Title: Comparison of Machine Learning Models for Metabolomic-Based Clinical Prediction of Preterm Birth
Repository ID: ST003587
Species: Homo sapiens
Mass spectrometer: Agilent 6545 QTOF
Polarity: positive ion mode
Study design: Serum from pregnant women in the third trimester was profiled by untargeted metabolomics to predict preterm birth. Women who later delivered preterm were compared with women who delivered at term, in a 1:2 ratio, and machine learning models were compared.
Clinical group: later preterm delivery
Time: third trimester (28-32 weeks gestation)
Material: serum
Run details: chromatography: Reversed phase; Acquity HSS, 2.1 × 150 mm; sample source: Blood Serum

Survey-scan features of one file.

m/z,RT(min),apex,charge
131.001,7.26,1.8e3,-
219.159,7.26,1.7e3,-
375.220,7.26,7.8e2,-
347.208,7.26,7.0e2,-
320.101,7.26,6.5e2,-
57.069,7.26,5.4e2,-
313.097,7.26,4.8e2,-
303.111,7.27,3.0e3,1
241.141,7.27,1.4e3,-
291.156,7.27,7.9e2,-
150.072,7.27,7.0e2,-
330.263,7.27,5.9e2,-
345.224,7.27,2.3e3,1
188.000,7.27,1.1e3,-
127.112,7.27,9.7e2,-
397.182,7.28,2.7e3,1
251.162,7.28,5.0e2,-
327.140,7.28,8.4e2,-
445.276,7.29,1.5e3,1
209.114,7.29,8.9e2,-
86.517,7.29,4.9e2,-
418.235,7.30,4.5e2,-
433.275,7.31,1.4e3,1
389.250,7.32,2.4e3,-
135.945,7.32,5.9e2,-
219.174,7.32,5.7e2,-
440.248,7.32,4.6e2,-
265.177,7.33,1.5e3,-
247.130,7.33,4.9e2,-
477.300,7.33,9.6e2,-
125.986,7.33,8.1e2,-
68.993,7.34,9.3e2,-
378.151,7.34,5.9e2,-
167.143,7.34,1.2e3,-
351.177,7.34,1.2e3,-
185.154,7.34,9.5e2,-
337.198,7.34,5.3e2,-
91.007,7.35,4.7e2,-
119.960,7.35,4.6e2,-
155.569,7.35,7.1e2,-
89.008,7.35,4.6e2,-
239.127,7.36,3.3e3,-
369.151,7.36,6.0e2,-
279.192,7.36,4.6e2,-
163.075,7.36,3.1e3,1
105.033,7.36,8.4e2,-
499.229,7.36,7.7e2,-
323.080,7.36,5.7e2,-
226.052,7.36,5.4e2,-
243.055,7.37,1.2e3,-
159.554,7.37,1.2e3,-
390.250,7.37,7.4e2,-
249.110,7.37,5.2e2,-
365.192,7.38,6.9e2,-
187.064,7.38,6.8e2,-
355.210,7.38,6.5e2,-
72.937,7.38,4.8e2,-
220.040,7.38,4.4e2,-
84.959,7.38,1.8e3,-
296.256,7.39,9.7e2,-
127.073,7.39,4.4e2,-
158.154,7.39,6.3e2,-
90.008,7.39,5.7e2,-
205.143,7.40,1.0e3,-
87.044,7.40,6.8e2,-
332.182,7.40,4.9e2,-
563.245,7.41,6.7e2,-
278.173,7.41,5.1e2,-
533.328,7.41,1.0e3,1
489.302,7.41,8.5e2,1
367.172,7.41,5.5e2,-
293.082,7.41,4.8e2,-
397.183,7.42,3.4e3,1
577.354,7.42,9.8e2,1
172.028,7.42,9.1e2,-
237.109,7.42,6.7e2,-
307.100,7.42,4.7e2,-
150.072,7.43,2.6e3,2
230.144,7.43,1.6e3,-
240.129,7.43,1.4e3,-
621.380,7.43,9.4e2,1
223.048,7.43,4.6e2,-
459.291,7.43,2.1e3,1
309.128,7.43,2.0e3,-
461.268,7.43,2.0e3,-
247.121,7.43,1.8e3,-
355.195,7.43,1.6e3,2
145.122,7.43,1.6e3,-
481.274,7.43,1.4e3,1
365.125,7.43,1.2e3,-
248.117,7.43,1.1e3,-
149.012,7.43,8.2e2,-
325.093,7.43,8.1e2,-
512.203,7.43,7.1e2,-
374.166,7.43,7.0e2,-
247.620,7.43,6.8e2,-
482.739,7.43,5.6e2,-
321.084,7.43,4.8e2,-
357.193,7.43,4.7e2,-
127.112,7.44,3.1e3,1
511.233,7.44,2.6e3,1
251.125,7.44,2.0e3,1
371.098,7.44,1.8e3,-
275.117,7.44,1.8e3,-
339.218,7.44,1.7e3,2
319.083,7.44,1.5e3,-
349.204,7.44,1.4e3,2
107.966,7.44,1.1e3,-
475.256,7.44,9.0e2,-
109.101,7.44,8.7e2,-
388.088,7.44,8.5e2,-
190.001,7.44,8.1e2,-
257.106,7.44,8.0e2,-
349.157,7.44,7.6e2,-
366.182,7.44,7.2e2,-
356.195,7.44,7.0e2,2
373.664,7.44,6.6e2,-
151.567,7.44,5.5e2,-
341.192,7.44,5.3e2,-
178.069,7.44,4.5e2,-
188.000,7.44,3.3e3,-
57.069,7.44,1.1e3,-
245.620,7.44,8.7e2,-
230.644,7.44,7.0e2,-
299.145,7.44,6.1e2,-
354.695,7.44,5.6e2,-
665.406,7.44,5.4e2,-
488.225,7.44,4.7e2,-
318.075,7.45,1.2e3,-
230.248,7.45,9.9e2,-
313.097,7.45,6.4e2,-
378.059,7.45,4.6e2,-
129.057,7.45,4.5e2,-
469.239,7.45,1.7e3,1
263.123,7.45,1.5e3,-
175.080,7.45,7.8e2,-
112.990,7.45,5.0e2,-
170.083,7.46,2.7e3,2
309.166,7.46,1.7e3,-
353.193,7.46,5.0e2,-
293.172,7.46,1.5e3,1
245.115,7.46,1.2e3,-
281.134,7.46,6.8e2,-
369.224,7.47,1.8e3,-
279.156,7.47,1.1e3,-
385.182,7.48,8.3e2,-
313.197,7.48,8.3e2,-
267.156,7.48,5.7e2,-
255.157,7.48,4.6e2,-
290.268,7.49,1.5e3,-
299.182,7.49,1.4e3,-
293.135,7.49,8.3e2,-
315.177,7.49,7.5e2,-
343.208,7.50,3.2e3,1
431.260,7.50,2.9e3,1
307.151,7.50,7.9e2,-
359.203,7.50,7.7e2,-
476.288,7.50,4.9e2,-
249.146,7.50,1.2e3,-
426.305,7.50,5.0e2,-
86.517,7.50,4.8e2,-
223.169,7.50,4.6e2,-
237.146,7.51,2.8e3,-
311.145,7.51,9.1e2,-
475.286,7.52,2.1e3,-
247.129,7.52,1.1e3,-
220.131,7.52,5.7e2,-
205.120,7.52,4.6e2,-
72.937,7.52,4.3e2,-
211.130,7.53,1.8e3,-
519.312,7.53,1.7e3,1
295.187,7.53,7.9e2,-
403.229,7.53,6.5e2,-
277.141,7.54,2.6e3,1
563.339,7.55,1.2e3,-
337.161,7.55,6.6e2,-
396.741,7.55,4.6e2,-
440.266,7.56,1.5e3,2
484.292,7.56,1.3e3,2
470.330,7.56,4.5e2,-
367.209,7.56,4.5e2,-
462.279,7.56,1.4e3,2
607.365,7.56,8.0e2,1
374.226,7.56,6.1e2,-
681.438,7.56,6.1e2,-
506.305,7.57,1.3e3,2
418.253,7.57,1.2e3,2
295.151,7.57,8.0e2,-
272.258,7.57,4.9e2,-
396.240,7.57,1.1e3,-
447.256,7.57,6.5e2,-
437.788,7.57,5.4e2,-
725.463,7.57,5.1e2,-
393.187,7.57,4.6e2,-
528.318,7.58,9.4e2,2
469.239,7.58,8.3e2,-
550.331,7.58,7.5e2,2
651.390,7.58,5.1e2,-
594.357,7.58,5.0e2,2
259.093,7.59,3.0e3,1
